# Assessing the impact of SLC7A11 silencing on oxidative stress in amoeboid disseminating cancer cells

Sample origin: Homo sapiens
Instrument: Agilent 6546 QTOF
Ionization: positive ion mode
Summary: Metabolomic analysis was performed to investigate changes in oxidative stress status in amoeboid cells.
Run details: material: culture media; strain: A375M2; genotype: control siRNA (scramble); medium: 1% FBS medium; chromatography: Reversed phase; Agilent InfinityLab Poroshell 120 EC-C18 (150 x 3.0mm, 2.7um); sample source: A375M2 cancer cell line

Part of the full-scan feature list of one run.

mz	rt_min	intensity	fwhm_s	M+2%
342.370	17.27	2.1e4	5	-
967.581	17.27	8.0e3	6	27
827.462	17.27	7.9e3	6	-
415.207	17.27	6.5e3	6	-
867.365	17.27	5.3e3	4	-
429.183	17.30	5.7e3	42	-
399.304	17.30	5.2e3	48	-
391.326	17.32	1.3e4	7	-
617.243	17.33	2.1e4	10	-
443.330	17.33	5.6e3	52	-
256.261	17.35	7.7e3	40	-
556.382	17.35	5.2e3	25	-
340.354	17.37	2.0e4	6	-
329.133	17.37	1.1e4	6	-
327.174	17.37	6.3e3	6	-
1069.804	17.37	5.6e3	12	-
249.155	17.38	5.9e3	143	-
395.164	17.42	2.1e4	13	-
266.281	17.42	6.5e3	10	-
242.914	17.42	5.2e3	176	-
241.141	17.45	9.6e3	7	-
135.079	17.45	8.5e3	6	-
339.151	17.45	7.8e3	7	-
393.149	17.45	7.2e3	7	-
163.074	17.45	7.1e3	6	-
107.084	17.45	6.3e3	8	-
329.227	17.45	5.4e3	9	-
339.117	17.47	2.4e4	7	-
269.136	17.47	6.4e3	6	-
209.115	17.47	5.8e3	6	-
453.168	17.48	1.8e4	7	-
181.121	17.48	6.9e3	6	-
547.340	17.52	5.2e3	11	-
321.128	17.53	2.8e4	6	-
409.180	17.53	2.0e4	11	-
417.140	17.53	1.4e4	6	-
305.281	17.55	1.1e4	28	-
963.497	17.55	7.0e3	6	-
493.244	17.55	6.3e3	6	-
351.175	17.57	6.4e3	6	-
335.216	17.58	9.5e3	15	-
343.148	17.58	7.5e3	8	-
194.116	17.58	6.1e3	7	-
471.231	17.60	8.2e3	7	-
919.471	17.62	2.7e4	6	20
307.073	17.63	7.2e3	6	-
449.145	17.63	6.6e3	5	-
235.131	17.65	1.4e4	7	-
647.386	17.65	6.4e3	12	-
787.507	17.65	6.0e3	10	29
411.195	17.67	2.9e4	18	-
771.514	17.67	2.8e4	9	17
555.367	17.67	1.9e4	61	-
913.546	17.67	1.2e4	6	29
273.086	17.67	7.4e3	8	-
318.313	17.67	6.9e3	5	-
427.168	17.67	5.7e3	18	-
258.126	17.67	5.2e3	9	-
556.386	17.68	5.3e3	10	-
281.293	17.70	5.2e3	7	-
314.281	17.72	6.2e3	4	-
371.143	17.72	5.7e3	13	-
307.222	17.74	7.2e3	12	-
249.107	17.74	6.9e3	7	-
569.381	17.74	5.9e3	11	-
451.190	17.75	9.4e3	7	-
412.199	17.75	7.5e3	19	-
423.195	17.77	1.3e4	6	-
539.205	17.79	2.2e4	6	-
310.233	17.79	1.6e4	6	-
342.370	17.79	7.4e3	6	-
555.179	17.79	5.8e3	7	-
315.154	17.80	1.3e4	7	-
540.404	17.80	8.1e3	13	-
824.632	17.80	7.0e3	6	-
682.349	17.84	7.5e3	5	-
407.164	17.85	1.4e4	6	-
944.674	17.87	5.2e3	11	-
583.267	17.92	5.8e3	6	-
515.256	17.94	5.8e3	3	-
337.232	17.95	1.0e4	8	-
507.216	17.97	6.3e3	9	-
300.287	17.99	6.8e3	10	-
369.258	17.99	5.3e3	8	-
963.497	18.00	2.0e4	6	23
1069.801	18.00	6.7e3	8	-
493.242	18.02	9.1e3	6	-
556.377	18.02	6.0e3	12	-
381.258	18.04	1.7e4	9	-
425.284	18.04	9.8e3	8	-
525.226	18.05	2.3e4	15	-
539.242	18.05	1.3e4	8	12
471.230	18.05	1.2e4	6	-
935.447	18.05	6.6e3	6	-
516.375	18.07	5.6e3	5	-
268.298	18.09	8.9e3	5	-
430.385	18.09	6.9e3	15	-
520.247	18.10	1.2e4	6	-
451.169	18.12	9.1e3	7	25
580.337	18.14	7.0e3	6	-
783.569	18.14	5.5e3	12	-
495.216	18.15	2.6e4	7	9
555.391	18.19	1.6e4	8	-
303.154	18.19	1.1e4	10	-
601.248	18.20	2.2e4	6	-
283.261	18.20	2.0e4	6	-
303.060	18.20	6.1e3	9	-
523.210	18.22	7.0e3	8	-
337.102	18.24	1.8e4	7	-
121.027	18.24	9.2e3	8	-
729.382	18.24	6.5e3	7	-
149.058	18.24	6.2e3	7	-
167.069	18.25	3.0e4	7	-
384.092	18.25	2.6e4	6	-
853.511	18.25	1.6e4	7	27
147.079	18.25	1.2e4	5	-
898.492	18.25	9.5e3	6	24
774.367	18.25	6.6e3	7	-
323.157	18.27	1.9e4	7	-
839.282	18.27	1.3e4	6	-
337.159	18.27	9.3e3	9	-
282.277	18.29	1.7e4	26	-
339.175	18.29	1.4e4	13	-
599.233	18.30	8.8e3	5	-
429.237	18.32	3.5e4	66	14
804.540	18.34	2.3e4	59	-
407.164	18.34	1.1e4	5	-
1069.802	18.34	7.4e3	4	-
221.115	18.34	6.0e3	6	-
105.953	18.34	5.6e3	116	-
277.177	18.34	5.5e3	9	-
312.360	18.35	3.6e4	6	-
930.670	18.37	1.1e4	68	-
103.954	18.39	1.1e4	144	-
389.169	18.39	8.2e3	6	-
428.370	18.40	2.9e4	6	-
372.362	18.40	1.7e4	38	-
365.190	18.40	7.0e3	8	-
556.385	18.40	5.4e3	55	-
423.195	18.42	2.1e4	11	-
944.656	18.42	8.3e3	73	21
321.238	18.42	6.5e3	62	-
372.344	18.44	1.9e4	6	-
653.358	18.44	6.4e3	7	-
309.201	18.44	6.1e3	6	-
539.241	18.44	5.3e3	5	-
391.281	18.47	1.2e4	65	-
805.543	18.47	8.8e3	31	-
569.380	18.47	7.1e3	11	-
415.269	18.49	1.7e4	66	-
943.654	18.49	1.4e4	70	-
397.159	18.50	7.4e3	4	-
1083.772	18.52	5.3e3	114	-
609.331	18.54	2.6e4	6	-
186.220	18.54	2.2e4	5	-
339.248	18.57	6.5e3	7	-
734.555	18.59	5.5e3	7	-
555.366	18.60	2.7e4	55	-
353.133	18.60	1.2e4	6	-
599.233	18.62	6.6e3	5	-
574.457	18.62	6.0e3	75	-
209.152	18.65	9.5e3	8	-
416.371	18.69	9.6e3	6	-
226.949	18.70	9.1e3	103	-
333.313	18.72	6.4e3	58	-
549.234	18.74	3.6e4	6	10
387.269	18.74	6.2e3	7	-
556.366	18.77	9.4e3	100	-
299.217	18.77	5.4e3	7	-
944.671	18.77	5.1e3	17	-
381.143	18.79	7.1e3	6	-
1052.860	18.82	6.4e3	8	-
879.512	18.82	5.2e3	8	-
479.256	18.82	5.2e3	6	-
149.022	18.84	2.7e4	61	-
365.112	18.84	1.5e4	6	-
323.121	18.85	2.1e4	6	-
397.138	18.85	8.4e3	4	-
301.138	18.87	9.6e3	67	-
563.373	18.87	5.3e3	12	-
413.190	18.89	2.2e4	5	-
147.079	18.90	2.1e4	6	-
519.346	18.90	8.1e3	7	-
761.391	18.90	5.3e3	5	-
885.516	18.92	3.6e4	6	22
119.085	18.92	8.2e3	6	-
901.505	18.92	6.5e3	6	-
547.244	18.92	5.7e3	6	-
347.180	18.94	1.2e4	7	-
369.381	18.95	8.6e3	10	-
498.303	18.97	7.9e3	7	-
251.123	18.97	5.9e3	6	-
470.365	18.97	5.3e3	6	-
475.321	18.99	1.5e4	9	-
457.150	18.99	7.5e3	6	-
311.292	19.02	1.5e4	7	-
556.453	19.02	1.1e4	7	-
116.088	19.02	7.9e3	149	-
557.455	19.02	6.5e3	5	-
437.211	19.02	6.3e3	9	-
426.340	19.04	6.6e3	9	-
313.233	19.05	7.1e3	7	-
1084.774	19.05	6.6e3	36	-
200.199	19.05	6.0e3	7	-
343.255	19.09	6.6e3	4	-
321.261	19.09	5.4e3	5	-
299.217	19.10	2.8e4	6	-
354.406	19.10	6.7e3	5	-
255.191	19.10	5.3e3	8	-
428.371	19.14	6.2e3	8	-
400.375	19.15	3.5e4	5	-
351.175	19.15	1.2e4	14	-
439.227	19.17	9.8e3	17	-
413.282	19.17	6.3e3	17	-
560.466	19.19	8.9e3	26	-
289.152	19.22	3.1e4	6	-
134.098	19.22	9.8e3	103	-
465.243	19.22	6.2e3	6	-
641.309	19.24	1.6e4	15	-
319.222	19.24	1.6e4	18	-
556.398	19.25	6.7e3	42	-
497.218	19.25	6.3e3	6	-
451.227	19.27	1.3e4	6	-
444.401	19.27	6.2e3	5	-
345.164	19.29	1.7e4	6	-
431.312	19.29	1.1e4	6	-
642.312	19.29	6.5e3	15	-
241.120	19.30	1.4e4	6	-
400.376	19.30	6.3e3	8	-
351.133	19.32	2.5e4	6	-
213.126	19.32	1.5e4	7	-
273.146	19.32	1.3e4	6	-
589.426	19.32	6.2e3	11	-
243.134	19.34	1.8e4	7	-
865.535	19.34	1.0e4	6	45
305.171	19.34	8.4e3	13	-
509.431	19.35	5.6e3	9	-
143.084	19.39	9.8e3	12	-
564.334	19.39	7.8e3	14	-
571.368	19.39	5.2e3	12	-
128.061	19.39	5.1e3	10	-
199.110	19.40	1.1e4	6	-
445.310	19.40	7.7e3	19	-
227.105	19.40	7.2e3	6	-
458.350	19.42	6.2e3	28	-
495.295	19.44	6.5e3	14	-
584.482	19.45	1.1e4	6	-
415.206	19.45	7.7e3	11	-
539.440	19.47	6.2e3	26	-
419.201	19.47	5.6e3	8	-
189.125	19.49	1.0e4	8	-
591.459	19.49	5.1e3	5	-
493.237	19.50	1.6e4	7	-
249.183	19.50	1.5e4	6	-
357.259	19.50	1.3e4	15	-
1051.856	19.50	1.0e4	20	-
735.566	19.50	7.0e3	42	-
567.273	19.52	2.9e4	6	-
352.244	19.52	2.1e4	6	-
866.647	19.52	6.6e3	6	-
270.240	19.52	5.4e3	5	-
465.242	19.57	2.4e4	6	-
471.289	19.57	6.7e3	11	-
556.272	19.59	6.3e3	5	-
161.095	19.60	3.1e4	7	-
203.105	19.60	2.3e4	7	-
235.131	19.60	2.1e4	8	-
813.561	19.60	1.1e4	12	33
179.105	19.60	8.8e3	8	-
577.200	19.60	6.2e3	5	-
595.239	19.60	5.3e3	7	-
340.391	19.62	3.1e4	6	-
294.204	19.62	2.8e4	8	-
277.177	19.62	1.9e4	9	-
315.134	19.62	1.8e4	7	-
575.331	19.62	1.1e4	6	-
435.196	19.62	1.0e4	6	-
175.110	19.62	6.1e3	8	-
607.239	19.64	1.9e4	6	-
460.411	19.67	8.3e3	9	-
381.144	19.69	5.6e3	6	-
1052.858	19.70	7.0e3	9	-
801.490	19.70	6.2e3	7	-
558.269	19.70	5.3e3	4	-
451.226	19.72	7.1e3	16	-
757.465	19.74	8.0e3	7	-
539.439	19.74	6.1e3	17	-
479.258	19.75	1.5e4	6	-
897.605	19.75	6.8e3	14	-
388.207	19.75	5.6e3	5	-
437.190	19.77	1.3e4	5	-
399.234	19.77	1.2e4	5	-
416.261	19.77	9.6e3	5	-
530.421	19.77	8.5e3	4	-
458.282	19.77	7.8e3	5	-
497.211	19.79	1.8e4	5	-
713.439	19.79	1.0e4	7	-
484.251	19.80	3.6e4	5	-
395.203	19.80	2.4e4	5	-
505.180	19.80	2.2e4	5	-
225.110	19.80	1.0e4	6	-
365.133	19.82	2.4e4	12	-
1019.603	19.82	1.9e4	5	27
526.272	19.82	1.3e4	5	-
467.224	19.82	8.6e3	5	-
512.283	19.82	7.2e3	6	-
565.297	19.82	6.0e3	7	-
669.414	19.84	1.4e4	7	-
281.220	19.84	6.3e3	5	-
686.434	19.84	5.8e3	27	-
519.409	19.85	1.6e4	5	-
565.228	19.85	1.1e4	9	-
480.402	19.85	7.5e3	6	-
665.440	19.85	7.4e3	6	-
475.227	19.89	2.1e4	6	-
593.289	19.89	1.0e4	6	-
626.391	19.89	7.1e3	7	-
399.248	19.89	6.5e3	7	-
445.253	19.90	1.0e4	6	-
511.191	19.90	9.7e3	5	-
621.414	19.90	9.4e3	8	-
540.442	19.90	6.9e3	55	-
529.424	19.92	1.4e4	4	-
